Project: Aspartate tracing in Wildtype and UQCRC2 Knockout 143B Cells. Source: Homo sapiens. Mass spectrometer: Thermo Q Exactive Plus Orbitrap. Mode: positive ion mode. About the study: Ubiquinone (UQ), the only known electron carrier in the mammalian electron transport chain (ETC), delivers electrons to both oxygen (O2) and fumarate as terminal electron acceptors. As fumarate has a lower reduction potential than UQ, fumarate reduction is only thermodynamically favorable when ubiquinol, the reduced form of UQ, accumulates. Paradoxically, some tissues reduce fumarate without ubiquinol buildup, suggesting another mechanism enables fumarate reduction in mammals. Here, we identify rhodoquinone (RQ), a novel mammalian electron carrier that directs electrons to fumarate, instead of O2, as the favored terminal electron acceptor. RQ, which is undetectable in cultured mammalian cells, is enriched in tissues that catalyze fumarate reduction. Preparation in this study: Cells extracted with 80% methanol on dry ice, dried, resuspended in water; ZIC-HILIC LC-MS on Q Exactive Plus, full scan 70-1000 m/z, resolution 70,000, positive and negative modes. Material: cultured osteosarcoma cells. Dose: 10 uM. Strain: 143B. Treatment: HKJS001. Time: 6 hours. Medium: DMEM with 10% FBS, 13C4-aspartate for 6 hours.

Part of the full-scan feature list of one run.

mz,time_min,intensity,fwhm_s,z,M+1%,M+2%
275.090,7.66,1.2e5,42,-,-,-
164.067,7.66,9.4e4,47,-,-,-
141.983,7.66,6.1e4,115,-,-,-
322.106,7.66,4.2e4,12,-,-,-
122.071,7.66,3.5e4,28,-,-,-
121.101,7.66,3.2e4,17,-,-,-
163.053,7.66,2.6e4,9,-,-,-
283.263,7.66,2.5e4,22,-,-,-
185.111,7.69,2.4e5,10,-,-,-
274.057,7.69,6.0e4,23,-,-,-
141.051,7.69,4.4e4,38,-,-,-
161.111,7.69,4.1e4,39,-,-,-
244.190,7.69,3.8e4,9,-,-,-
213.138,7.69,3.3e4,7,-,-,-
158.986,7.71,1.1e5,47,-,-,-
196.073,7.71,9.1e4,20,-,-,-
122.006,7.71,6.7e4,34,-,-,-
203.006,7.71,5.9e4,41,-,-,-
171.143,7.71,5.3e4,9,-,-,-
181.122,7.71,5.2e4,125,-,-,-
181.031,7.71,4.9e4,35,-,-,-
401.214,7.71,4.4e4,17,-,-,-
84.012,7.71,4.3e4,45,-,-,-
158.165,7.71,3.2e4,7,-,-,-
179.107,7.71,2.8e4,9,-,-,-
260.171,7.74,9.4e4,17,-,-,-
246.082,7.74,6.4e4,9,-,-,-
124.112,7.74,4.9e4,102,-,-,-
284.294,7.74,3.7e4,10,-,-,-
97.040,7.74,3.7e4,25,-,-,-
177.127,7.74,3.6e4,29,-,-,-
245.048,7.74,3.5e4,7,-,-,-
88.079,7.76,6.4e4,20,-,-,-
134.117,7.76,4.1e4,42,-,-,-
222.148,7.76,3.9e4,64,-,-,-
223.096,7.76,3.1e4,13,-,-,-
165.102,7.76,2.6e4,7,-,-,-
213.148,7.76,2.3e4,9,-,-,-
275.134,7.78,2.0e5,19,-,-,-
141.006,7.78,1.0e5,9,-,-,-
247.140,7.78,9.8e4,15,-,-,-
292.035,7.78,4.8e4,7,-,-,-
339.263,7.78,3.9e4,35,-,-,-
136.084,7.78,3.5e4,28,-,-,-
230.113,7.78,3.4e4,7,-,-,-
139.086,7.78,3.2e4,19,-,-,-
146.081,7.81,1.2e5,68,-,-,-
212.081,7.81,7.8e4,16,-,-,-
282.118,7.81,6.9e4,15,-,-,-
257.124,7.81,5.3e4,13,-,-,-
80.948,7.81,4.8e4,7,-,-,-
255.231,7.81,3.4e4,44,-,-,-
215.128,7.81,2.9e4,15,-,-,-
114.055,7.83,1.4e5,16,-,-,-
161.092,7.83,9.7e4,10,-,-,-
182.033,7.83,4.2e4,7,-,-,-
227.128,7.83,4.1e4,47,-,-,-
177.091,7.83,3.2e4,32,-,-,-
295.226,7.83,3.1e4,34,-,-,-
87.092,7.86,9.6e4,36,-,-,-
131.070,7.86,5.9e4,28,-,-,-
212.105,7.88,1.9e5,88,-,-,-
157.097,7.88,1.6e5,25,-,-,-
375.198,7.88,8.3e4,10,-,-,-
116.062,7.88,8.0e4,74,-,-,-
260.193,7.88,5.6e4,47,-,-,-
156.158,7.90,2.0e5,14,-,-,-
173.041,7.90,1.4e5,7,-,-,-
94.065,7.90,9.5e4,7,-,-,-
187.096,7.90,7.7e4,58,-,-,-
183.095,7.90,4.6e4,112,-,-,-
666.130,7.93,1.2e5,10,-,-,-
344.073,7.95,1.9e5,16,-,-,-
274.092,7.95,1.7e5,13,-,-,-
380.151,7.95,1.3e5,14,-,-,-
168.069,7.95,1.2e5,39,-,-,-
98.060,7.95,5.4e4,13,-,-,-
526.196,7.98,2.0e5,11,-,-,-
318.077,7.98,1.4e5,16,-,-,-
414.064,7.98,1.2e5,19,-,-,-
540.177,7.98,9.7e4,11,-,-,-
71.072,7.98,7.2e4,9,-,-,-
261.604,8.00,1.7e5,10,-,-,-
97.076,8.00,1.4e5,20,-,-,-
206.991,8.00,1.3e5,14,-,-,-
433.087,8.00,1.2e5,10,-,-,-
374.638,8.00,1.2e5,10,-,-,-
251.017,8.00,1.2e5,11,-,-,-
221.018,8.02,2.2e5,17,-,-,-
213.957,8.02,1.3e5,14,-,-,-
171.145,8.02,8.1e4,19,-,-,-
575.155,8.02,7.9e4,13,-,-,-
240.099,8.05,2.3e5,16,-,-,-
499.056,8.05,2.2e5,16,-,-,-
497.059,8.05,1.4e5,14,-,-,-
446.053,8.05,1.3e5,16,-,-,-
200.072,8.05,1.3e5,10,-,-,-
523.197,8.05,1.1e5,13,-,-,-
121.063,8.05,1.0e5,13,-,-,-
166.063,8.07,1.8e5,13,-,-,-
